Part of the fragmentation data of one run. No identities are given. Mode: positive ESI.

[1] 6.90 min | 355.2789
10-100%:
355.2773 197.1514 346.1948 167.1108 142.9363 87.0593 213.0922 317.1826 233.0938 261.2643 227.0165 330.1372 337.2748 353.1506 293.2129 297.1785 314.0903

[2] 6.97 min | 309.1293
10-100%:
309.1308 307.1932 177.1665 124.1150 95.0868 171.1144 288.1638 209.0790 161.0954 97.0916 116.1147
0-10%:
90.9784 251.2323 181.1166 200.8540 83.0719 260.8683 303.1680 223.0967 249.9170 307.2176 305.6871

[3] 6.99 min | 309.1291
10-100%:
309.1295 121.1073 289.1452 307.2597 303.1868 248.0638 237.8825 303.1578 115.1063 209.1886 247.0486 293.1685 285.1766
0-10%:
293.2811 148.9846 307.2213 286.1729

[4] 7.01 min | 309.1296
10-100%:
309.1319 303.1740 96.9722 233.8487 258.8655
0-10%:
251.2075 269.2791 287.1814 307.2635 173.1344 261.2259

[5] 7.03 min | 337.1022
10-100%:
337.1062 101.0621 294.1998 204.1475 242.8384
0-10%:
221.9477 147.0781 321.2396 327.3504 335.1576 271.1027 279.0461 308.9137 335.2453 261.7479 322.0824

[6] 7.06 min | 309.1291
10-100%:
309.1325 135.1273 162.1261 307.1497 187.1511 262.2247 123.1166
0-10%:
307.2423 241.0354 218.8727 244.2087 303.1859 287.1612

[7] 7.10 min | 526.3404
10-100%:
526.3404 133.0863 89.0589 414.2746 417.2429 471.1913 197.2271 419.2223 409.1871 207.0628 484.3062 285.2768 503.1829
0-10%:
523.8736 405.2167 501.2104 523.8326 524.4617 115.0658

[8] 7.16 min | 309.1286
10-100%:
309.1294 117.0911 109.0663 280.8781 80.9386 173.1499 277.0597 273.8866 193.1344 275.1966
0-10%:
261.8633 161.0829 200.8541 245.0650 170.9687

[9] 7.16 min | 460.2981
10-100%:
460.3025 425.9233 449.2956 241.2516 188.1001 351.6855 89.0596 195.1071 437.2383 413.2858 449.7964 185.0102 262.1341 315.1571 351.2039 408.1963 457.2633 458.3755 458.2945 333.7984 457.7916 421.2304

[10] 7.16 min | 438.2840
10-100%:
438.2857 242.2517 436.7720 232.1310 267.0840 209.1541 427.2972 213.0021 391.1966 435.7696 89.0607 177.1162 178.1115 355.0022 254.8597 308.2169 294.7905 377.2263 303.8899 401.1695

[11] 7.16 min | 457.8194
10-100%:
351.2167 85.1008 221.1350 286.2740 197.2242 98.1049 177.1215 351.1815 89.0607 90.0596 127.1193 450.3356 170.1209 447.3443 449.8286 232.1310 285.2741 377.1838 456.3014 328.2079 397.2105 441.1196

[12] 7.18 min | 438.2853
10-100%:
438.2884 221.1381 195.1044 127.1530 202.8943 215.0970 219.2077 133.0862 177.1110 115.9690 312.1839 345.2358 387.2991 423.3627 289.1588 393.2041 173.1526 420.2224 427.7956 436.2230 299.2007 329.2081

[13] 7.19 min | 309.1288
10-100%:
309.1313 217.0760 170.9557 258.8493 266.1703 222.0541 299.1903 218.8636
0-10%:
276.8741 271.1514 262.8408 293.1346 179.0936

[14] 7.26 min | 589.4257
10-100%:
589.4265
0-10%:
411.3694 412.3677 184.8908 342.2704 465.2308 303.8444 205.1982 289.1517 323.0005 585.6758 235.2450 262.0145 293.1819 149.1376 209.0789 249.1814 533.0744 586.5195 310.1004 411.0818 283.2156

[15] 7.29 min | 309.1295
10-100%:
309.1309 123.1164 202.8743 236.8822
0-10%:
218.8753 263.2426 140.1524 177.1665 307.0187 117.8660

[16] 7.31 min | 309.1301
10-100%:
309.1290 147.1212 93.0723 85.1008 291.2281 181.9861 293.0901 175.1419
0-10%:
307.2666 235.0560 246.2229 286.8572 239.8925 268.3091

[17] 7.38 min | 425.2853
10-100%:
425.2842 267.1946 419.2218 423.2109
0-10%:
210.9088 408.8708 343.2810 115.1148 286.8235 246.9766 380.8281 333.1728 423.0307

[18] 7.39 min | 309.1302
10-100%:
309.1317 85.1100 227.1696 167.1443 117.0975 136.0825 219.2025 245.2302
0-10%:
291.2281 161.1410 269.3147 276.8674 284.1819 246.1792

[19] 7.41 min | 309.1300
10-100%:
309.1301 161.1360 290.8375 109.1017 101.0579 236.1931 307.2562 245.2271 149.1329 125.1199 187.0854 169.0498 109.0621 273.2475 293.2231
0-10%:
307.1479 307.1933

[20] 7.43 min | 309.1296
10-100%:
309.1317 175.1342 265.0638 281.9207 241.1127
0-10%:
213.1826 231.8734 291.7759 189.1643 307.1239 226.1025 277.8760

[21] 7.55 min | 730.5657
10-100%:
730.5568 365.1328 436.8214 715.5529 184.0715 468.9882 504.3305 628.7203 633.2375 177.1052 133.0837 315.2345 535.2652 634.4609 485.2742 386.7930 392.8403 690.1901 576.9801 611.2416 682.6664 478.7465

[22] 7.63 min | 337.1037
10-100%:
337.1051 331.2352 335.2961 331.2098
0-10%:
303.3110 335.2487 334.6910 118.9302 308.9067

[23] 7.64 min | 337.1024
10-100%:
337.1033 335.2192 325.1199 313.2015 308.8679 335.2520 221.1175 277.0765 217.1583 331.2095 289.2336
0-10%:
299.1630 101.0320 318.3367

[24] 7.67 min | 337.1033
10-100%:
337.1042 87.0389 335.1680 335.2628 292.2658
0-10%:
269.1025

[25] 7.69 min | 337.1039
10-100%:
337.1070 219.0994 335.2263

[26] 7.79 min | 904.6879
10-100%:
904.6950 115.1098 173.1555 231.2128 249.2082 483.5133 191.1665 795.2874 232.1889 99.0799 117.1041 233.1883 868.9039 381.2562 677.4539 192.1754 289.2302 486.7373 831.9583 405.2969 885.6851 516.4385

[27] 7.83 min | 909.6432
10-100%:
909.6462
0-10%:
231.2006 400.7312 173.1448 615.5042 740.6106 389.2456 875.8267 487.3173 688.5393 906.6757 192.1615 267.1623 520.3469 349.2699 233.1609 293.2336 117.0912 839.4769 905.5008 905.7076 604.4476

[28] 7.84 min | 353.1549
10-100%:
353.1541 331.3064 313.2954 94.0412 349.3034 121.0613 297.1204 242.8412 267.1200 266.1477 218.0396 271.2434 339.7446 351.2120 195.1017 131.0722 316.2968 351.2639 334.7890 147.0851 339.3336 224.0857

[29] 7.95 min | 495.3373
10-100%:
495.3400 255.1655 173.1555
0-10%:
331.1910 371.2365 290.2305 389.2540 184.0691 243.1768 447.7286 175.1608 277.8431 446.2928 375.3535 339.2827 117.0906 184.8941 115.1197 231.1888 307.2429 476.2545 485.3378

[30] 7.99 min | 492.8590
10-100%:
115.1125 173.1552 116.1148 154.9327 272.6982 490.8934 214.1539 289.2436 429.2715 231.1884 273.1687 250.2234 117.0825 232.1978 274.1570 371.2512 427.3061 448.2927 485.3452 473.9141 492.8633 174.1577

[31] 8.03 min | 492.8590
10-100%:
115.1104 429.2780 173.1445 175.1312 337.0807 97.1073 289.2413 445.7867 447.3060 185.1319 257.0035 363.8060 117.0931 490.4207 387.2359 443.3010 314.1995 472.1636 233.1757 249.2035

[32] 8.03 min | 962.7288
10-100%:
173.1532 962.7379 960.0139 115.1008 727.0685 867.3413 231.1669 908.0539 162.9789 893.8275 922.9371 867.5935 959.9645 740.8260 951.4316 960.6927 683.4994 796.3869 902.0149 908.6541 960.9644 792.3400

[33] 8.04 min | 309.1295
10-100%:
309.1316 276.8856 179.8725 291.2756
0-10%:
307.2246 218.8546 156.9893 256.8728

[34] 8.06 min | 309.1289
10-100%:
309.1307 162.9029 290.8106 270.2800 90.9843 274.8896

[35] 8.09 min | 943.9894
10-100%:
943.9915 245.1398 567.3204 326.1474 101.0940 115.1127 118.0931 636.5250 830.5162 882.5930 729.5413 941.9534 268.8149 786.9907 646.6742 231.1943 376.9247 446.7169 692.8828
0-10%:
688.5753 417.7715 661.3621

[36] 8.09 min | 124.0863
10-100%:
124.0868 123.0391 124.0352 124.1084 123.0921

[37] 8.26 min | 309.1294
10-100%:
309.1301 165.0910 230.8675 276.8940 293.1789 200.8570 223.2100
0-10%:
262.8698

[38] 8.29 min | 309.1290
10-100%:
309.1314 273.1952 215.8748 276.8744 237.8674 268.2996

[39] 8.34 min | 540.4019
10-100%:
173.1521 115.1123 117.0905 175.1314 233.1765 425.3154 116.1170 101.0940 291.2193 445.3126 299.7418 233.1395 301.2158 231.1929 207.0971 445.2829 485.3383 81.0309 174.1534 176.1344 214.1576 429.2756

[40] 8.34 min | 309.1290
10-100%:
309.1325 240.9053 233.1851 268.3059 139.0419 291.2453
0-10%:
252.0760

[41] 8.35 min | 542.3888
10-100%:
173.1522 115.1113 117.0920 233.1750 174.1552 175.1304 487.3296 291.2147 243.1720 309.2318 175.1508 176.1397 192.1780 231.2247 203.1270 232.1644 118.0953 273.1983 81.0324 101.1020 116.1149 139.0748

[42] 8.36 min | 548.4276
10-100%:
173.1521 115.1142 542.3940 243.1774 289.2368 81.0341 403.1306 174.1588 214.1285 234.9675 545.3993 251.2231 255.1619 429.2962 407.2997 231.1871 247.1865 445.2997 175.1427 389.2887 424.3180 387.2599

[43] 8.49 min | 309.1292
10-100%:
309.1327 262.8599 80.9475 307.1897 142.9029 242.8564 275.2657
0-10%:
263.8391 242.8315 307.1443 177.0684 204.0616

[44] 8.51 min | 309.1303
10-100%:
309.1276 258.8650 291.1939 197.1177 245.2425 291.2245 82.9449

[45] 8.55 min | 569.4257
10-100%:
115.1127 173.1538 175.1309 233.1745 117.0937 231.1946 101.0959 309.2289 291.2132 329.2189 234.1805 256.1935 347.2802 371.2366 501.3348 243.1763 251.1251 429.2786 173.0949 174.1550 173.1892 282.2851

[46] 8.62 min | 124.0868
10-100%:
124.0875 124.0351 123.0917 123.9685

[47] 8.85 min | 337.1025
10-100%:
337.1049 192.8992 249.1378 97.1004 249.0780 169.0136 226.2521 190.9157 275.2462

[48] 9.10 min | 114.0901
10-100%:
114.0931 96.0799
0-10%:
101.1040

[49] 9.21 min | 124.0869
10-100%:
124.0864
0-10%:
94.0102

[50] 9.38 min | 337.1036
10-100%:
337.1061 267.1626 217.1409 218.0780
0-10%:
335.1174 277.1497 335.2487 335.1757

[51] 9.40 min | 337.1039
10-100%:
337.1045 184.1743 249.1159 220.1029 280.1546 291.2284
0-10%:
319.9767 301.0051

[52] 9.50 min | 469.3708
10-100%:
469.3768 467.5333 180.9156 244.8279 134.9604 379.1624 298.8525 95.0888 302.9807 328.7381 261.1643 287.1741
0-10%:
467.3596 466.5291 467.4845

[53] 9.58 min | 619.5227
10-100%:
619.5281 448.1284 233.1852 496.3136 297.2715 269.2388 604.6190 559.3707
0-10%:
98.0734 101.1001 337.1069 549.4906 328.9120 435.9986 599.5468 219.0641 617.4022 617.9523 221.0760 502.8479 505.3384 613.5690

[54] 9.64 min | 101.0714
10-100%:
101.0724 100.1091

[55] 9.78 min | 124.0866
10-100%:
124.0874
0-10%:
83.0629

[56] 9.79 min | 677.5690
10-100%:
677.5677 675.5983 675.9554 675.4947 181.1219 117.0975 365.1358 310.2759 379.8996 608.4043 671.1179 333.2017 184.8936 280.9781 327.0829 334.9890 562.4969 622.4099 675.4326 675.5361 115.1105 392.8050

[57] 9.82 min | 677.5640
10-100%:
677.5679 117.0947 99.0421 175.1156 508.8406 80.9458 109.1017 401.2574 311.2944 265.7091 340.0456 425.1512 674.5176 216.9227 304.2963 387.2873 398.2791 488.3419
0-10%:
313.1982 173.1544 338.0837 511.2828

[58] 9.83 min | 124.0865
10-100%:
124.0881
0-10%:
105.9545

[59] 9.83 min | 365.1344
10-100%:
365.1344 198.8587 252.8731 337.2342 85.1044 169.0444 303.1228 80.9565 206.8962 244.0246 296.8727
0-10%:
90.9746

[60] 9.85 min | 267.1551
10-100%:
267.1533 208.8976 80.9493 124.0861 226.1140 123.1185 203.1721 223.1204 171.1196 252.1990 265.1362 209.1135 249.1406
0-10%:
264.9886

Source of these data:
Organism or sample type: Homo sapiens
Acquired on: maXis
Time: Week 6
Clinical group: healthy
Method: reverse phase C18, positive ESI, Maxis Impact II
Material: skin swab, upper back
Study: Lululemon clothes study
